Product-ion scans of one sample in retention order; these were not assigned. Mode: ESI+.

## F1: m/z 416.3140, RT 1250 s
{"data": [[110.096, 4], [138.092, 11], [416.314, 100]]}

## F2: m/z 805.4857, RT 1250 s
{"data": [[125.000, 5], [184.074, 20], [503.260, 7], [805.487, 100]]}

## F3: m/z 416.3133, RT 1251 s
{"data": [[110.096, 4], [138.091, 11], [414.327, 3], [416.314, 100]]}

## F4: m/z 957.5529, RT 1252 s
{"data": [[85.029, 3], [97.029, 3], [655.331, 2], [957.553, 100]]}

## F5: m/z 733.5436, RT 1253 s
{"data": [[184.073, 7], [226.952, 5], [393.297, 40], [394.300, 6], [733.542, 100]]}

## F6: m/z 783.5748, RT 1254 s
{"data": [[393.298, 100], [394.301, 24], [395.304, 3], [413.266, 49], [414.269, 13]]}

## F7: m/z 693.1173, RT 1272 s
{"data": [[693.117, 100], [693.471, 3]]}

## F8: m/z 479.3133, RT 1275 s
{"data": [[381.204, 8], [382.207, 3], [391.225, 33], [392.230, 13], [393.232, 3], [417.277, 6], [432.300, 100], [433.304, 29], [434.306, 3], [437.266, 3], [477.336, 3], [477.393, 2]]}

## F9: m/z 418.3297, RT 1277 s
{"data": [[69.070, 2], [140.107, 25], [141.110, 2], [418.329, 100]]}

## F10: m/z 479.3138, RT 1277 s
{"data": [[381.204, 10], [391.225, 38], [392.229, 14], [417.278, 7], [432.300, 100], [433.303, 33], [434.305, 5], [477.335, 4]]}

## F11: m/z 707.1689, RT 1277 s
{"data": [[357.068, 1], [707.169, 100]]}

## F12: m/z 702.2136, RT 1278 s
{"data": [[73.047, 68], [149.045, 12], [207.033, 53], [223.064, 40], [225.043, 30], [248.989, 12], [250.968, 11], [265.020, 21], [266.999, 32], [281.052, 42], [282.052, 11], [285.010, 12], [297.083, 14], [299.062, 18], [341.018, 32], [355.070, 100], [356.071, 30], [357.068, 16], [359.029, 11], [371.102, 34], [429.089, 31], [430.090, 11]]}

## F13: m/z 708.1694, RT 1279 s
{"data": [[707.168, 100], [707.535, 1], [707.798, 1], [707.825, 1], [708.169, 92], [708.431, 1]]}

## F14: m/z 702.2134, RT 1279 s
{"data": [[73.047, 67], [149.045, 10], [207.032, 50], [223.064, 43], [225.043, 27], [250.968, 11], [265.020, 20], [266.999, 34], [281.051, 42], [282.052, 11], [285.010, 12], [297.083, 17], [299.062, 19], [341.018, 32], [355.070, 100], [356.071, 32], [357.068, 16], [359.029, 13], [371.102, 35], [372.103, 12], [429.089, 34], [430.090, 13]]}

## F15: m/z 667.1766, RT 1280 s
{"data": [[73.047, 100], [147.066, 34], [149.045, 22], [207.033, 29], [221.085, 25], [225.043, 20], [239.096, 9], [250.967, 7], [266.999, 20], [281.051, 13], [285.010, 8], [324.987, 11], [341.018, 79], [342.019, 25], [343.016, 17], [355.070, 38], [356.071, 10], [359.029, 39], [360.030, 13], [429.089, 29], [430.089, 11], [431.087, 6]]}

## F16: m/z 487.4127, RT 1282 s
{"data": [[485.361, 9], [485.395, 7], [487.412, 100]]}

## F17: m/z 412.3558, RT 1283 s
{"data": [[109.101, 4], [412.355, 100]]}

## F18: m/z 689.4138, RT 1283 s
{"data": [[379.091, 51], [380.094, 11], [411.117, 100], [412.119, 21], [413.121, 4], [689.413, 11]]}

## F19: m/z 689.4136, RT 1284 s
{"data": [[335.101, 2], [379.090, 55], [380.094, 10], [411.117, 100], [412.121, 19], [413.121, 4], [689.414, 12]]}

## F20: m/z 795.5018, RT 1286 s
{"data": [[97.029, 2], [491.261, 4], [545.309, 2], [793.486, 6], [795.502, 100]]}

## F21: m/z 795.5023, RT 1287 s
{"data": [[69.034, 1], [73.029, 1], [79.055, 2], [91.054, 1], [95.086, 1], [97.029, 1], [491.262, 4], [492.264, 1], [517.278, 1], [545.309, 2], [793.486, 4], [795.502, 100]]}

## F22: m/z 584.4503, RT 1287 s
{"data": [[107.085, 5], [305.211, 5], [584.449, 100]]}

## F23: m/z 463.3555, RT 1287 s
{"data": [[89.060, 7], [133.086, 4], [195.123, 6], [209.115, 4], [391.342, 8], [461.341, 5], [461.397, 8], [463.355, 100]]}

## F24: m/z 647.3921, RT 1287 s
{"data": [[164.921, 8], [232.908, 6], [647.392, 100]]}

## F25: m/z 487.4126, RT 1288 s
{"data": [[208.059, 3], [429.372, 2], [485.361, 33], [485.394, 8], [487.413, 100]]}

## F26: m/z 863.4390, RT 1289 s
{"data": [[83.049, 3], [147.117, 2], [181.027, 20], [182.030, 2], [795.502, 44], [796.506, 24], [797.510, 6], [847.406, 3], [863.440, 100]]}

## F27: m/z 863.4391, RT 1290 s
{"data": [[83.049, 2], [97.029, 3], [147.116, 2], [181.027, 26], [585.302, 2], [795.502, 90], [796.506, 42], [797.509, 12], [817.481, 3], [847.409, 3], [863.439, 100]]}

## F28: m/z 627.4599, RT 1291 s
{"data": [[311.259, 3], [317.209, 13], [373.234, 3], [625.443, 4], [627.459, 100]]}

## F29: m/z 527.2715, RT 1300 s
{"data": [[525.374, 5], [527.272, 100]]}

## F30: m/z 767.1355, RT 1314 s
{"data": [[90.977, 4], [767.136, 100]]}

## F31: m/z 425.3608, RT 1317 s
{"data": [[423.344, 16], [425.361, 100]]}

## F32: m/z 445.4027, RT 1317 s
{"data": [[110.097, 5], [138.091, 13], [443.335, 44], [443.385, 13], [445.402, 100]]}

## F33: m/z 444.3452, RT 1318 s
{"data": [[110.097, 2], [138.091, 10], [168.138, 3], [444.345, 100]]}

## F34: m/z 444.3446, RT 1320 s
{"data": [[110.097, 4], [138.091, 11], [168.138, 5], [444.345, 100]]}

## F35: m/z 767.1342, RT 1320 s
{"data": [[226.952, 2], [393.334, 7], [394.337, 10], [395.340, 2], [631.430, 3], [767.135, 100]]}

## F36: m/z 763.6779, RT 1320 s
{"data": [[73.047, 9], [147.064, 3], [221.085, 3], [355.070, 3], [393.334, 100], [394.337, 22], [395.338, 3], [400.983, 3], [489.054, 3], [490.055, 3], [761.575, 13]]}

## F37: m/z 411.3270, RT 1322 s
{"data": [[72.081, 11], [118.087, 6], [159.045, 28], [325.254, 12], [411.327, 100]]}

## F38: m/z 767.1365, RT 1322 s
{"data": [[393.336, 4], [394.337, 7], [631.434, 9], [632.438, 4], [767.136, 100]]}

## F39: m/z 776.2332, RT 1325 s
{"data": [[73.047, 74], [147.066, 12], [149.045, 13], [207.033, 52], [223.065, 34], [225.043, 27], [265.021, 20], [267.000, 39], [281.052, 59], [282.053, 14], [285.010, 14], [297.083, 15], [299.063, 25], [341.019, 30], [355.071, 100], [356.072, 33], [357.069, 17], [359.030, 12], [371.103, 48], [372.103, 14], [429.090, 30], [430.090, 12]]}

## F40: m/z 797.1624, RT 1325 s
{"data": [[491.263, 5], [797.163, 100]]}

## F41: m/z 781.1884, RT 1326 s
{"data": [[73.047, 1], [281.052, 1], [355.071, 1], [356.072, 1], [357.069, 1], [358.069, 1], [781.190, 100]]}

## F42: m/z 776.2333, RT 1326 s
{"data": [[73.047, 67], [147.066, 10], [149.045, 10], [207.033, 46], [223.065, 33], [225.044, 26], [250.968, 12], [265.020, 19], [267.000, 36], [281.052, 55], [282.053, 14], [285.010, 14], [297.084, 15], [299.063, 24], [341.019, 26], [355.071, 100], [356.072, 32], [357.069, 16], [371.102, 44], [372.103, 12], [429.090, 29], [430.091, 10]]}

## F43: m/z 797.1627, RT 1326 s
{"data": [[493.277, 9], [795.499, 5], [797.162, 100]]}

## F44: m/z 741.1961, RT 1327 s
{"data": [[73.047, 89], [147.066, 46], [149.045, 30], [207.033, 27], [221.085, 32], [225.043, 18], [248.990, 12], [265.021, 16], [267.000, 14], [281.051, 100], [282.052, 23], [283.031, 10], [283.049, 12], [299.062, 50], [300.063, 12], [326.967, 18], [341.018, 35], [342.019, 11], [355.071, 19], [359.029, 16], [415.037, 26], [429.089, 11]]}

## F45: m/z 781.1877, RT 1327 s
{"data": [[73.047, 1], [281.052, 1], [355.071, 1], [356.072, 1], [357.069, 1], [781.188, 100]]}

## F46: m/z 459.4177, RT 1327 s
{"data": [[457.351, 7], [457.403, 11], [459.418, 100]]}

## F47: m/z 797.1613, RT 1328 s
{"data": [[493.277, 10], [495.294, 8], [733.488, 9], [795.497, 9], [797.162, 100]]}

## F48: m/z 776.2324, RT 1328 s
{"data": [[73.047, 86], [147.066, 13], [149.045, 14], [207.033, 54], [223.064, 36], [225.043, 32], [265.020, 23], [266.999, 40], [268.000, 11], [281.052, 59], [282.051, 13], [285.010, 14], [297.082, 19], [299.062, 26], [341.018, 29], [355.070, 100], [356.071, 32], [357.068, 17], [371.102, 44], [372.103, 12], [429.089, 32], [430.089, 11]]}

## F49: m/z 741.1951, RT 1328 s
{"data": [[73.047, 81], [147.066, 51], [149.045, 42], [207.033, 25], [221.085, 34], [225.043, 16], [248.989, 12], [265.020, 16], [267.000, 12], [281.052, 100], [282.053, 20], [283.048, 11], [299.062, 51], [300.063, 15], [324.987, 10], [326.966, 15], [341.018, 28], [342.018, 10], [355.070, 17], [359.029, 13], [415.037, 28], [429.088, 12]]}

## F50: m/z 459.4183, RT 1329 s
{"data": [[160.050, 5], [457.350, 6], [457.403, 10], [459.418, 100]]}

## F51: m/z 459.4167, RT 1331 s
{"data": [[160.050, 9], [457.351, 7], [457.402, 12], [459.418, 100]]}

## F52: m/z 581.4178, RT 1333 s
{"data": [[133.086, 2], [193.120, 5], [271.167, 3], [311.258, 3], [327.193, 3], [581.417, 100]]}

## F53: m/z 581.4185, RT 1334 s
{"data": [[89.059, 4], [133.086, 4], [193.120, 6], [237.111, 2], [271.169, 3], [311.259, 3], [327.194, 5], [507.425, 4], [581.418, 100]]}

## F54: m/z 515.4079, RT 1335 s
{"data": [[193.121, 100], [194.124, 12], [237.111, 31], [238.114, 3], [515.408, 4]]}

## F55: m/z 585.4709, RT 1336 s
{"data": [[583.427, 4], [583.467, 2], [585.471, 100]]}

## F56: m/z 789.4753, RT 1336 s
{"data": [[721.487, 100], [722.490, 39], [723.493, 10]]}

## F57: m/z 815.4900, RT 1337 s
{"data": [[493.278, 3], [747.504, 100], [748.508, 46], [749.511, 11], [769.490, 3]]}

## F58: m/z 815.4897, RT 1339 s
{"data": [[747.502, 100], [748.505, 48], [749.507, 10], [750.512, 2], [769.483, 2]]}

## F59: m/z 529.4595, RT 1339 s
{"data": [[275.115, 2], [293.127, 14], [294.130, 2], [311.139, 2], [527.444, 11], [529.459, 100]]}

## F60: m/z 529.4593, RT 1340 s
{"data": [[191.105, 2], [275.117, 3], [293.126, 18], [294.129, 2], [311.137, 3], [527.444, 6], [529.459, 100]]}

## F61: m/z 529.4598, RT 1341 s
{"data": [[191.105, 2], [275.116, 4], [293.126, 25], [294.131, 3], [311.137, 4], [527.444, 8], [529.459, 100]]}

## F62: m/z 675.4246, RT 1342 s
{"data": [[675.423, 100]]}

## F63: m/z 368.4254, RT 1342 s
{"data": [[60.081, 4], [368.426, 100]]}

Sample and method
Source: Pseudo-nitzschia multistriata
MS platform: Bruker Daltonics maXis series
Run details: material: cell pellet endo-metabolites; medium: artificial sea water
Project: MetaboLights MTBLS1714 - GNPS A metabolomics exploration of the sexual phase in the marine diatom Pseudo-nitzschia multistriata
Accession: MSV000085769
